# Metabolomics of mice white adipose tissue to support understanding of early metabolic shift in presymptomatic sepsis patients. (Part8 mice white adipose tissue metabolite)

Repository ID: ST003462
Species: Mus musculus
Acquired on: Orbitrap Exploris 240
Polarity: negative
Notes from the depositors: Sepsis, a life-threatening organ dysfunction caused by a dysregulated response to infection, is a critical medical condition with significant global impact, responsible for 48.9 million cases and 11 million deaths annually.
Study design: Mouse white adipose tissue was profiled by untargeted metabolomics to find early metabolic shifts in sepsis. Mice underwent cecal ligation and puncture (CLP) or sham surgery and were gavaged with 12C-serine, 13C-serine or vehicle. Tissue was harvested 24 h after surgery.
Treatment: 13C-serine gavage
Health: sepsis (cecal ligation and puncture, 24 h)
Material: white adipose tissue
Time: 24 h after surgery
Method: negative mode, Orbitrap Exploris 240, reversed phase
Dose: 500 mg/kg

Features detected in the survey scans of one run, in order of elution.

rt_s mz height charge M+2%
283 444.930 2.0e5 1 60
283 454.959 1.9e5 - -
283 565.921 1.8e5 - -
283 116.928 1.2e5 - -
283 409.961 1.2e5 - -
283 247.962 1.2e5 - -
283 237.934 1.1e5 - -
283 388.053 8.8e4 - -
283 316.115 6.5e4 - -
283 456.956 5.7e4 - -
283 567.922 5.5e4 - -
283 460.993 5.3e4 - -
283 555.892 4.8e4 - -
283 504.942 4.3e4 - -
284 161.045 3.4e5 - -
284 258.182 1.6e5 - -
284 251.931 4.6e4 - -
284 496.790 4.5e4 - -
284 134.865 3.4e5 - -
284 155.874 2.7e5 - -
284 170.871 2.3e5 - -
284 157.872 1.8e5 - -
284 128.878 1.8e5 - -
284 172.868 1.5e5 - -
284 136.863 1.5e5 - -
284 249.934 1.3e5 - -
284 257.914 8.1e4 - -
284 259.962 7.5e4 - -
284 285.909 7.0e4 - -
284 201.088 5.1e4 - -
284 159.869 4.7e4 - -
285 187.861 1.4e5 - -
285 256.955 1.3e5 - -
285 249.091 1.2e5 - -
285 189.858 9.0e4 - -
285 185.845 8.3e4 - -
285 240.855 6.2e4 - -
285 168.836 5.4e4 - -
285 195.811 5.2e4 - -
285 172.830 4.4e4 - -
285 141.868 4.4e4 - -
286 102.949 3.3e5 - -
286 126.881 2.5e5 - -
286 136.910 2.4e5 - -
286 356.000 2.0e5 - -
286 366.029 1.9e5 - -
286 376.057 1.8e5 - -
286 292.167 1.5e5 1 -
286 183.848 1.4e5 - -
286 357.997 1.2e5 - -
286 187.109 1.1e5 - -
286 238.858 1.0e5 - -
286 182.897 8.5e4 - -
286 248.887 8.2e4 - -
286 153.900 8.0e4 - -
286 331.060 7.6e4 - -
286 193.877 7.0e4 - -
286 149.887 5.7e4 - -
286 92.920 5.7e4 - -
286 238.875 5.0e4 - -
286 265.851 4.7e4 - -
286 275.880 4.6e4 - -
286 346.056 3.1e5 1 -
286 138.907 8.8e4 - -
286 316.152 4.8e4 - -
286 204.897 4.6e4 - -
288 298.070 3.1e5 - -
288 586.096 8.5e4 1 -
288 420.974 2.8e5 - -
288 251.053 1.9e5 - -
288 389.037 8.4e4 - -
288 419.966 7.5e4 - -
288 195.006 7.4e4 - -
288 274.141 6.5e4 - -
288 566.905 6.0e4 - -
288 488.962 4.3e4 - -
289 317.099 5.5e4 - -
290 286.189 1.3e5 - -
290 461.909 6.8e4 - -
290 375.918 6.2e4 - -
290 339.941 5.3e4 - -
290 436.969 5.2e4 - -
290 471.938 5.0e4 - -
291 133.906 6.6e4 - -
291 275.918 4.6e4 - -
292 384.098 2.7e5 1 -
292 309.109 2.4e5 - -
292 277.086 2.3e5 1 -
292 210.884 5.2e4 - -
293 461.227 5.2e4 - -
293 197.902 2.5e5 - -
293 199.899 9.8e4 - -
293 153.913 7.7e4 - -
293 189.870 6.6e4 - -
293 248.904 6.6e4 - -
293 304.151 6.0e4 - -
293 258.146 4.3e4 - -
294 221.842 1.6e5 - -
294 161.850 1.3e5 - -
294 170.833 1.1e5 - -
294 123.902 1.1e5 - -
294 255.822 8.4e4 - -
294 293.885 7.5e4 - -
294 265.851 5.4e4 - -
295 207.837 3.2e5 - -
295 205.840 3.0e5 - -
295 219.845 2.3e5 - -
295 329.183 1.5e5 - -
295 211.918 1.5e5 - -
295 209.834 1.3e5 - -
295 163.847 1.3e5 - -
295 134.988 1.0e5 - -
295 219.863 1.0e5 - -
295 197.808 9.5e4 - -
295 223.902 9.2e4 - -
295 257.819 9.1e4 - -
295 129.867 8.8e4 - -
295 187.873 7.8e4 - -
295 238.875 7.7e4 - -
295 133.907 7.6e4 - -
295 148.879 7.1e4 - -
295 303.913 6.6e4 - -
295 168.836 6.6e4 - -
295 213.873 6.2e4 - -
295 91.912 6.0e4 - -
295 283.856 5.9e4 - -
295 252.916 5.8e4 - -
295 201.889 5.2e4 - -
295 199.805 5.1e4 - -
295 230.843 4.4e4 - -
295 165.844 4.4e4 - -
295 229.874 2.5e5 - -
295 100.934 1.8e5 - -
295 195.811 7.2e4 - -
295 374.157 5.9e4 - -
295 123.878 5.7e4 - -
295 228.846 4.9e4 - -
295 229.902 4.3e4 - -
296 361.961 1.5e5 - -
296 371.990 1.2e5 - -
296 351.932 1.1e5 - -
296 626.243 9.1e4 - -
296 353.929 6.2e4 - -
296 453.786 5.5e4 - -
296 363.958 5.0e4 - -
297 251.104 1.9e5 - -
297 326.830 1.2e5 - -
297 336.859 2.8e5 - -
297 338.859 7.9e4 - -
297 302.136 6.4e4 - -
297 396.026 5.5e4 - -
297 163.929 5.1e4 - -
297 385.997 4.6e4 - -
297 267.848 4.4e4 - -
298 307.856 1.6e5 - -
298 258.916 6.5e4 - -
298 203.906 4.5e4 - -
299 358.173 8.1e4 - -
299 482.790 6.4e4 - -
299 328.828 5.0e4 - -
300 102.949 3.3e5 1 -
300 180.900 2.5e5 - -
300 197.890 8.5e4 - -
300 308.864 6.9e4 - -
300 237.088 2.5e5 - -
300 207.976 5.4e4 - -
300 207.919 5.2e4 - -
300 656.715 5.0e4 - -
301 334.081 2.2e5 - -
301 320.092 2.1e5 - -
301 338.015 1.6e5 - -
301 177.957 1.3e5 - -
301 300.042 8.7e4 - -
301 237.934 7.2e4 - -
301 247.962 6.0e4 - -
302 245.097 9.9e4 - -
303 116.929 1.4e5 - -
303 357.226 7.1e4 - -
304 589.073 3.2e5 1 -
304 571.131 2.3e5 - -
304 320.173 1.9e5 - -
304 588.066 1.7e5 - -
304 135.032 1.6e5 - -
304 557.137 1.5e5 - -
304 649.148 1.5e5 - -
304 635.079 1.4e5 - -
304 326.057 1.1e5 - -
304 366.998 1.1e5 - -
304 383.043 1.1e5 - -
304 339.838 1.0e5 - -
304 735.004 9.7e4 - -
304 657.061 9.2e4 - -
304 205.035 7.8e4 - -
304 157.931 7.8e4 - -
304 431.063 7.7e4 - -
304 408.001 7.3e4 - -
304 466.923 6.3e4 - -
304 624.043 5.6e4 - -
304 397.031 5.6e4 - -
304 135.029 5.5e4 - -
304 201.071 5.1e4 - -
304 637.080 4.8e4 - -
304 341.835 4.6e4 - -
304 417.000 4.4e4 - -
304 335.061 1.6e5 - -
304 512.929 1.3e5 1 22
304 429.912 1.2e5 - -
304 427.915 1.1e5 - -
304 389.943 4.9e4 - -
304 480.991 4.3e4 - -
305 401.967 3.0e5 1 29
305 415.231 9.0e4 1 -
305 511.921 5.7e4 - -
305 414.945 4.9e4 - -
306 272.162 1.5e5 - -
306 210.950 5.5e4 - -
306 267.098 2.5e5 - -
306 126.881 1.8e5 - -
306 625.161 1.6e5 - -
307 207.837 1.4e5 - -
307 205.840 1.3e5 - -
307 357.251 9.0e4 - -
307 396.077 7.6e4 - -
307 237.934 5.6e4 - -
307 219.863 5.5e4 - -
307 161.850 5.5e4 - -
307 345.080 4.7e4 - -
307 153.912 4.6e4 - -
307 209.834 4.4e4 - -
308 339.069 7.2e4 - -
308 163.847 5.8e4 - -
308 329.183 5.2e4 - -
308 336.018 3.0e5 - -
308 325.990 2.1e5 - -
308 327.986 1.3e5 - -
308 330.167 1.1e5 - -
308 202.072 8.8e4 - -
308 432.124 7.0e4 - -
308 301.049 5.3e4 - -
308 354.107 4.3e4 - -
309 428.215 8.4e4 - -
309 433.978 7.1e4 - -
309 651.098 6.9e4 - -
309 273.065 5.8e4 - -
310 278.115 2.2e5 - -
310 408.030 1.4e5 1 -
310 294.110 1.4e5 - -
310 316.152 7.8e4 - -
310 344.076 7.6e4 - -
311 359.947 3.4e5 - -
311 361.944 1.9e5 - -
311 369.976 1.1e5 - -
311 380.005 8.0e4 - -
311 339.087 7.8e4 - -
311 453.960 5.8e4 - -
312 365.071 3.3e5 - -
312 411.920 2.1e5 - -
312 413.917 2.0e5 - -
312 287.055 1.4e5 - -
312 471.225 1.2e5 1 -
312 383.071 1.1e5 - -
312 319.066 1.0e5 - -
312 343.199 8.3e4 - -
312 367.047 7.9e4 - -
312 398.950 7.4e4 - -
312 182.046 7.2e4 - -
312 458.262 6.6e4 - -
312 703.343 5.9e4 - -
313 899.030 1.6e5 2 -
314 459.997 3.3e5 1 15
314 743.349 1.6e5 - -
314 382.053 1.4e5 - -
314 559.922 1.4e5 - -
314 504.994 1.3e5 - -
314 391.129 1.2e5 - -
314 484.937 1.1e5 - -
314 494.966 9.2e4 - -
314 449.968 8.9e4 - -
314 486.934 6.1e4 - -
314 205.035 4.5e4 - -
314 102.949 3.1e5 - -
314 308.125 1.9e5 - -
314 324.097 8.0e4 - -
314 329.220 5.3e4 - -
315 332.031 1.7e5 - -
315 311.974 1.6e5 - -
315 322.003 1.5e5 - -
315 371.071 1.2e5 - -
315 402.113 1.0e5 - -
315 313.971 9.6e4 - -
315 410.157 5.4e4 - -
315 373.209 5.4e4 - -
316 411.012 2.8e5 - -
316 412.020 2.6e5 - -
316 400.983 2.1e5 1 33
316 302.066 1.8e5 - -
316 329.085 1.7e5 - -
316 390.954 1.6e5 - -
316 334.077 1.1e5 - -
316 392.951 1.1e5 - -
316 142.051 7.4e4 - -
316 511.945 6.4e4 - -
316 426.931 6.2e4 - -
316 304.063 5.5e4 - -
316 281.114 1.1e5 - -
316 725.846 9.8e4 - -
317 257.914 8.7e4 - -
317 275.880 5.5e4 - -
318 170.871 2.0e5 - -
318 219.845 2.0e5 - -
318 172.868 1.4e5 - -
318 189.858 9.5e4 - -
318 185.845 9.4e4 - -
318 227.997 7.1e4 - -
318 257.819 6.9e4 - -
318 127.870 3.2e5 - -
318 221.947 2.8e5 1 -
318 180.900 2.5e5 - -
318 126.881 2.4e5 - -
318 229.874 2.4e5 - -
318 205.840 2.0e5 - -
318 344.183 1.9e5 - -
318 207.837 1.7e5 - -
318 197.902 1.6e5 - -
318 211.918 1.6e5 - -
318 180.973 1.5e5 - -
318 177.957 1.4e5 - -
318 221.843 1.3e5 - -
318 326.830 1.1e5 1 -
318 375.969 1.0e5 - -
318 231.871 1.0e5 - -
318 170.833 1.0e5 - -
318 396.026 9.5e4 - -
318 153.900 8.5e4 - -
318 167.928 8.1e4 - -
318 161.850 7.7e4 - -
318 248.887 7.3e4 - -
318 385.997 7.2e4 - -
318 209.834 7.2e4 - -
318 199.899 7.1e4 - -
318 168.836 7.1e4 - -
318 219.863 6.9e4 - -
318 163.847 6.7e4 - -
318 238.875 6.2e4 - -
318 197.808 5.8e4 - -
318 248.904 5.4e4 - -
318 213.915 5.3e4 - -
318 195.811 5.1e4 - -
318 187.873 5.0e4 - -
318 265.851 5.0e4 - -
318 189.870 4.4e4 - -
319 233.097 1.7e5 - -
319 128.878 1.6e5 - -
319 357.961 1.4e5 - -
319 342.002 9.7e4 - -
319 123.902 9.4e4 - -
319 374.157 8.8e4 - -
319 359.958 8.2e4 - -
319 486.269 6.3e4 - -
319 149.887 6.1e4 - -
319 133.907 5.6e4 - -
319 303.913 4.9e4 - -
320 350.034 2.3e5 - -
320 365.135 6.5e4 - -
320 315.065 5.2e4 - -
320 382.993 2.1e5 - -
320 427.991 1.9e5 - -
320 834.982 1.9e5 2 -
320 407.933 1.3e5 - -
320 417.962 1.2e5 - -
320 372.965 9.0e4 - -
320 151.027 7.6e4 - -
320 482.918 7.5e4 - -
320 346.162 7.1e4 - -
321 290.118 1.6e5 - -
321 295.094 1.4e5 - -
321 351.056 8.0e4 - -
321 277.083 7.7e4 - -
321 388.084 7.2e4 - -
321 487.005 7.0e4 - -
321 491.948 4.7e4 - -
321 806.974 4.4e4 - -
321 556.987 4.3e4 - -
322 309.110 3.2e5 - -
322 470.938 2.9e5 - -
322 589.932 2.6e5 1 28
322 412.064 2.2e5 - -
322 348.859 2.0e5 - -
322 460.046 1.5e5 - -
322 528.953 1.4e5 - -
322 504.918 1.4e5 - -
322 506.916 1.3e5 - -
322 511.989 1.3e5 - -
322 131.035 1.2e5 - -
322 134.048 1.2e5 - -
322 538.982 1.1e5 - -
322 564.930 9.1e4 - -
322 496.968 8.9e4 - -
322 473.943 8.5e4 - -
322 316.152 6.9e4 - -
